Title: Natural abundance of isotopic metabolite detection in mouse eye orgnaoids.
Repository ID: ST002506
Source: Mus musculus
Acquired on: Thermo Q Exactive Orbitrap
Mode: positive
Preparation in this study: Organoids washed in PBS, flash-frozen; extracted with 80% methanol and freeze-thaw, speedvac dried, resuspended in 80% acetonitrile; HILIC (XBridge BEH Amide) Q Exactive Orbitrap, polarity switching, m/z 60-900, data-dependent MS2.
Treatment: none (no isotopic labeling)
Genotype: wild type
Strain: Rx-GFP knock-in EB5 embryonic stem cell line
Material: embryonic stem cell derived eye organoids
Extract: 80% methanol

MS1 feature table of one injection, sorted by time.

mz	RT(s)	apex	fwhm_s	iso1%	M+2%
129.1205	408	4.1e4	49	-	-
118.0773	410	3.0e5	7	-	-
102.0927	410	1.3e5	29	-	-
145.1429	410	1.0e5	69	-	-
114.0926	410	9.2e4	45	-	-
176.1467	410	8.9e4	35	-	-
183.1490	410	8.7e4	8	-	-
85.0476	410	7.3e4	78	-	-
105.1013	410	6.6e4	71	-	-
197.0071	410	6.3e4	47	-	-
233.1588	410	5.5e4	18	-	-
199.1897	410	5.3e4	18	-	-
230.1954	410	5.1e4	20	-	-
134.1084	410	5.0e4	37	-	-
150.0548	410	4.7e4	10	-	-
121.0872	410	4.6e4	37	-	-
100.0860	410	4.6e4	37	-	-
200.1384	410	4.4e4	10	-	-
184.1529	410	4.4e4	10	-	-
181.1428	410	4.3e4	19	-	-
132.0965	412	1.6e5	37	-	-
170.1550	412	7.1e4	42	-	-
714.0245	412	5.6e4	52	-	-
204.1686	412	4.7e4	34	-	-
729.9986	413	7.2e4	57	-	-
74.0964	417	4.9e5	30	-	-
199.1802	418	8.5e4	8	-	-
87.0916	418	5.0e4	7	-	-
179.0403	420	3.5e5	38	-	-
118.0773	420	2.7e5	8	-	-
733.9935	420	1.4e5	37	-	-
141.9989	420	9.4e4	22	-	-
166.9566	420	6.7e4	44	-	-
872.0713	422	6.6e4	20	-	-
92.0615	423	2.6e5	29	-	-
198.0037	423	1.2e5	68	-	-
116.0747	423	7.2e4	47	-	-
90.0578	423	6.4e4	33	-	-
118.0903	423	5.9e4	7	-	-
140.0705	423	4.2e4	10	-	-
